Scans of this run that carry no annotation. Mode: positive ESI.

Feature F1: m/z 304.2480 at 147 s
         M/Z        I (%)
     151.180           13
     206.240           15
     223.791           30
     241.094           23
     244.197           12
     244.891           15
     259.132           64
     263.061           24
     286.242           68
     287.174          100

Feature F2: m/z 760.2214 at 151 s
         M/Z        I (%)
     281.071           66
     281.995           42
     283.116           62
     355.170           35
     429.138           35
     430.112           32
     431.207           34
     503.240           36
     504.184           48
     505.145          100

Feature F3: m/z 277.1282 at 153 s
         M/Z        I (%)
     191.028           24
     203.084          100
     206.066           29
     217.112           18
     231.091           24
     233.085           30
     234.109           30
     235.908           14
     259.221           35
     260.182           17

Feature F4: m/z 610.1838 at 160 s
         M/Z        I (%)
     149.045           15
     221.084           27
     239.095           11
     281.051           16
     285.009           28
     299.061           19
     355.069          100
     400.984           12
     415.036           10
     418.994            6

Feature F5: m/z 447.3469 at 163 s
         M/Z        I (%)
      85.064           16
      99.064           22
     141.063           72
     289.126           99
     307.115           39
     384.178           19
     402.199           36
     429.209           24
     430.220          100
     431.101           69

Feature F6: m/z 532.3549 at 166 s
         M/Z        I (%)
     319.110            4
     375.172          100
     431.235           78
     487.297           28
     532.355            5

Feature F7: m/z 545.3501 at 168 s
         M/Z        I (%)
     380.240           20
     416.380           16
     460.781           23
     464.391           45
     482.371           56
     500.189          100
     513.301           39
     513.969           21
     527.263           98
     528.244           43

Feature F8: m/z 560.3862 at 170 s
         M/Z        I (%)
     253.266           15
     388.362           12
     435.450           13
     479.389           31
     487.416           57
     497.433           80
     515.270          100
     528.406           12
     542.324           65
     543.400           58

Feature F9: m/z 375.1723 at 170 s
         M/Z        I (%)
     263.047           52
     319.110          100
     375.173           54

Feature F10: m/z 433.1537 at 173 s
         M/Z        I (%)
     215.068            9
     223.002           10
     244.986           12
     271.237            4
     279.122           31
     321.008           37
     335.177           20
     376.352            4
     377.101          100
     415.347            5

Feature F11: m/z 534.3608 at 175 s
         M/Z        I (%)
     320.114            6
     321.116            7
     375.172           21
     376.175           88
     377.178          100
     431.232            3
     432.238           29
     433.240           62
     489.304           18

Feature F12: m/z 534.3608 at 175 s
         M/Z        I (%)
     432.228            9
     433.198           17
     471.230            2
     488.313           21
     489.299          100
     516.241            4
     517.244            5

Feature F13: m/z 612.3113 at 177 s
         M/Z        I (%)
     126.022            4
     319.109            6
     357.068            2
     375.172          100
     431.235           52
     487.297           10

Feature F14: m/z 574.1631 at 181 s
         M/Z        I (%)
     108.011            2
     126.022           59
     136.062            8
     337.024           12
     369.182            2
     393.086          100
     449.149           10

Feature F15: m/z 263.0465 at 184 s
         M/Z        I (%)
     188.194            7
     189.208            6
     193.161            7
     203.151           17
     205.175           14
     217.209           10
     219.233            7
     221.147           12
     235.203            6
     245.180          100

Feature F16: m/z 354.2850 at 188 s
         M/Z        I (%)
     103.062          100
     175.044           71
     318.227            2
     336.381           12
     337.244           30

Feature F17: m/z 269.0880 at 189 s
         M/Z        I (%)
     123.042            4
     135.959            5
     137.013           26
     211.185            5
     213.047            5
     223.178            5
     233.157           12
     241.301            4
     251.139          100
     252.141            7

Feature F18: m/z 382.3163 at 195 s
         M/Z        I (%)
     103.059          100
     175.013           56
     319.180            6
     336.303            6
     337.166           24
     338.126           17
     347.300            4
     364.227           35
     365.248           16
     382.317            7

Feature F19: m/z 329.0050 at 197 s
         M/Z        I (%)
      98.984          100
     133.087           31
     174.992           22
     177.113           17
     191.058           16
     234.040           28
     244.249           17
     283.177           29
     284.931           14
     285.788           15

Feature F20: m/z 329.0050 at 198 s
         M/Z        I (%)
     174.925            3
     250.956           12
     252.968           24
     283.157          100
     284.146           60
     311.186            6

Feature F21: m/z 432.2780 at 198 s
         M/Z        I (%)
      98.984           13
     133.086           77
     136.048            5
     154.012           18
     154.058            4
     169.986          100
     177.112           10
     185.959           34
     218.987            6
     301.008            9

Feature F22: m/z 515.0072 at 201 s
         M/Z        I (%)
     104.992           39
     186.995          100
     202.969            4
     268.999           49

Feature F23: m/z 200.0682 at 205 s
         M/Z        I (%)
      98.962            2
     116.972            4
     131.995            1
     140.995           59
     157.975           13
     158.979           17
     175.985            2
     176.989            5
     200.068          100

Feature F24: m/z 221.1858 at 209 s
         M/Z        I (%)
      98.976           13
     104.107          100
     138.938           61
     161.030            8
     162.005           18
     175.001           10
     175.986           20
     177.017            8
     180.894           17
     221.189           34

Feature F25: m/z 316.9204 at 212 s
         M/Z        I (%)
     136.955           58
     138.902           51
     181.060           20
     218.920          100
     234.939           34
     256.974           56
     257.929           20
     272.096           22
     272.950           22
     299.067           44

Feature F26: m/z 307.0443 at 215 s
         M/Z        I (%)
     159.167            3
     166.974            4
     174.940          100
     246.994            7
     249.117            3
     261.285            3
     263.986            2
     271.289            4
     289.163           20
     289.919           26

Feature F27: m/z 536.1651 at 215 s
         M/Z        I (%)
     149.045           61
     167.055           12
     221.084           13
     223.063           12
     281.051           86
     299.062          100
     341.018           12
     344.977           27
     359.029           16
     415.037           51

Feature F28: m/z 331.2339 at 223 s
         M/Z        I (%)
     185.082          100
     187.065           10
     199.074           19
     256.146           13

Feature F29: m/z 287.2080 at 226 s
         M/Z        I (%)
     155.101           13
     177.016           69
     185.188           10
     205.057            6
     227.122            5
     242.214            6
     255.151          100
     256.185            5
     269.095           26
     270.148           15

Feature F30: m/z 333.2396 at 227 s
         M/Z        I (%)
     185.112           77
     186.085          100
     187.099           93
     188.066           10
     199.129           13
     200.109           20
     201.107           16
     256.206            6
     257.148           12
     258.168           15

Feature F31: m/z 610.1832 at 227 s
         M/Z        I (%)
     149.045           17
     221.084           28
     239.095           14
     281.051           16
     285.009           31
     299.062           19
     355.069          100
     400.984           11
     415.036            9
     418.994            7

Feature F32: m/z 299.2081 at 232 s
         M/Z        I (%)
     136.086            5
     155.107           12
     198.088          100
     215.160            6
     253.218            7
     254.147            7
     256.217           10
     263.282            6
     267.243           14
     281.143           32

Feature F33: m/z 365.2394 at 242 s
         M/Z        I (%)
     116.071            4
     156.138            5
     174.149          100
     224.102            7
     232.190            4
     256.129           69
     288.155           13

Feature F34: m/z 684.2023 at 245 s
         M/Z        I (%)
     149.045           29
     221.084           31
     225.042           28
     239.094           15
     285.009           15
     299.062           15
     341.018           56
     355.070           53
     359.028          100
     429.088           27

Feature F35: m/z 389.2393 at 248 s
         M/Z        I (%)
     185.083            5
     199.095           16
     243.063           11
     245.113            2
     288.115          100
     300.189            2
     314.157            7
     357.203            8
     389.242           10

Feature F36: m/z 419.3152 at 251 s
         M/Z        I (%)
      85.095           11
     127.063           69
     148.991           14
     199.093          100
     275.104           83
     293.149           42
     320.200           42
     375.278           13
     389.239           25
     401.162           94

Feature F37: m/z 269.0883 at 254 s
         M/Z        I (%)
     123.084            6
     125.108           14
     137.067            9
     187.088            7
     194.103           14
     199.175            8
     223.209            6
     233.212           12
     237.195            4
     251.175          100

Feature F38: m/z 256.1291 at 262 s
         M/Z        I (%)
     150.144            6
     173.834            6
     181.104            8
     186.171            9
     211.117           21
     220.212           11
     224.106           65
     224.827            6
     238.179          100
     239.187           62

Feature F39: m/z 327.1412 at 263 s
         M/Z        I (%)
     174.983            8
     199.133            3
     250.953          100
     251.870            3
     253.286            4
     267.054            2
     269.095           10
     291.265            4
     309.272           13
     310.296            3

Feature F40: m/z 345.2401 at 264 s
         M/Z        I (%)
     116.071           87
     117.074           53
     118.075           24
     130.086            4
     199.144            9
     200.148           12
     201.160           74
     202.163           88
     203.165          100
     345.241           41

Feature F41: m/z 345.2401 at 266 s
         M/Z        I (%)
     116.002            2
     161.134            2
     199.086           11
     200.065           12
     201.079           78
     202.065           91
     203.062          100
     203.841            3
     313.173            3
     327.223           11

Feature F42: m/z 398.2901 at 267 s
         M/Z        I (%)
     274.173           15
     295.268           18
     299.271           20
     317.344           28
     325.307          100
     335.163           96
     353.166           97
     363.228           15
     380.265           91
     381.279           33

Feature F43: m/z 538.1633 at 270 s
         M/Z        I (%)
     281.089            8
     282.084            6
     283.081           10
     505.060           34
     520.073            5
     521.153          100
     521.844            4

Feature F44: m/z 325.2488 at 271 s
         M/Z        I (%)
     255.133           13
     262.198            5
     267.113            4
     272.185           20
     273.227           14
     290.212          100
     291.184           10
     293.176            3
     307.229           61
     308.185           68

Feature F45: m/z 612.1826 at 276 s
         M/Z        I (%)
     149.045           33
     221.084           43
     239.095           17
     281.051           22
     285.010           31
     287.006           34
     355.070           74
     356.070           43
     357.068          100
     402.984           20

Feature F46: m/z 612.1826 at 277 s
         M/Z        I (%)
     220.989            5
     223.081            4
     283.100            5
     355.036           57
     356.021           29
     357.040          100
     373.142            7
     579.142           10
     594.599            5
     595.266            5

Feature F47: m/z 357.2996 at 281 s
         M/Z        I (%)
     115.058           31
     132.987           20
     227.174           20
     245.121          100
     268.147           11
     269.093           15
     312.295           15
     325.169           36
     339.216           30
     340.157           11

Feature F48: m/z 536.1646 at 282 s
         M/Z        I (%)
     149.045           56
     167.055           10
     221.084           13
     223.063           11
     281.051           80
     299.062          100
     341.018           11
     344.976           23
     359.028           14
     415.036           47

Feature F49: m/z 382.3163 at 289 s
         M/Z        I (%)
     103.104          100
     175.069           71
     220.230            8
     319.278           33
     323.236            8
     337.168           58
     338.228           14
     350.284           11
     364.303           55
     365.328           47

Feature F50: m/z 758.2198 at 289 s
         M/Z        I (%)
     149.045           73
     184.073           29
     221.084           46
     225.043           37
     281.051           87
     299.062          100
     341.018           55
     355.070           47
     359.028           71
     415.037           58

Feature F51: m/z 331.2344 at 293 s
         M/Z        I (%)
     185.042          100
     187.140           11
     199.067           22
     252.996            7
     254.942            3
     256.227           11
     313.191            5
     314.049            3

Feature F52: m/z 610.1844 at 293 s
         M/Z        I (%)
     149.045           16
     221.084           30
     239.095           13
     281.051           15
     285.009           28
     299.062           22
     355.070          100
     400.985           11
     415.037            8
     425.327            7

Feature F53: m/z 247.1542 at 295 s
         M/Z        I (%)
     143.011            5
     157.027           14
     159.007            4
     159.043            5
     171.018            6
     201.017           34
     203.032          100
     204.017            4
     204.037            5
     215.118            8

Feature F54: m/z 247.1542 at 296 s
         M/Z        I (%)
     113.118            6
     131.137            7
     135.148            8
     189.112           12
     203.016          100
     204.026           24
     205.005           10
     215.218            9
     229.165           38
     229.994            5

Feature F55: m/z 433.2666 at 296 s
         M/Z        I (%)
      98.984           47
     130.086           28
     197.128           13
     199.144          100
     208.953            9
     210.950           11
     300.191            4
     326.207           28
     332.218            5
     401.239           32

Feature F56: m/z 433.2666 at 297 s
         M/Z        I (%)
     130.007            2
     199.122          100
     275.075            4
     289.194            3
     320.918           15
     322.955            8
     388.349            2
     401.263           53
     415.275            5

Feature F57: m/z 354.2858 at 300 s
         M/Z        I (%)
     103.051          100
     175.041           80
     266.988            3
     291.229            4
     294.129            2
     309.264           14
     310.023            3
     318.280            3
     336.267           17
     337.240           34

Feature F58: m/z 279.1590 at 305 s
         M/Z        I (%)
     148.942           15
     167.062            9
     205.027          100
     209.158            3
     219.250            3
     237.877            2
     243.202            3
     261.149           23
     262.108            4

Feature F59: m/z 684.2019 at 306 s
         M/Z        I (%)
     149.045           46
     221.084           47
     225.043           44
     239.095           19
     281.051           21
     285.009           38
     299.062           17
     341.018           68
     355.070           29
     359.028          100

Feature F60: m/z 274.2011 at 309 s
         M/Z        I (%)
     128.125           12
     147.133            7
     173.090           47
     203.020          100
     204.003            7
     229.250           18
     231.233            7
     242.195           16
     256.152           13
     257.213           32

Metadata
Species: Mus musculus
MS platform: LTQ Orbitrap Velos Pro
Run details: method: lipidomics LC-MS/MS positive mode, LTQ Orbitrap Velos Pro; material: lung; time: 2 days
Data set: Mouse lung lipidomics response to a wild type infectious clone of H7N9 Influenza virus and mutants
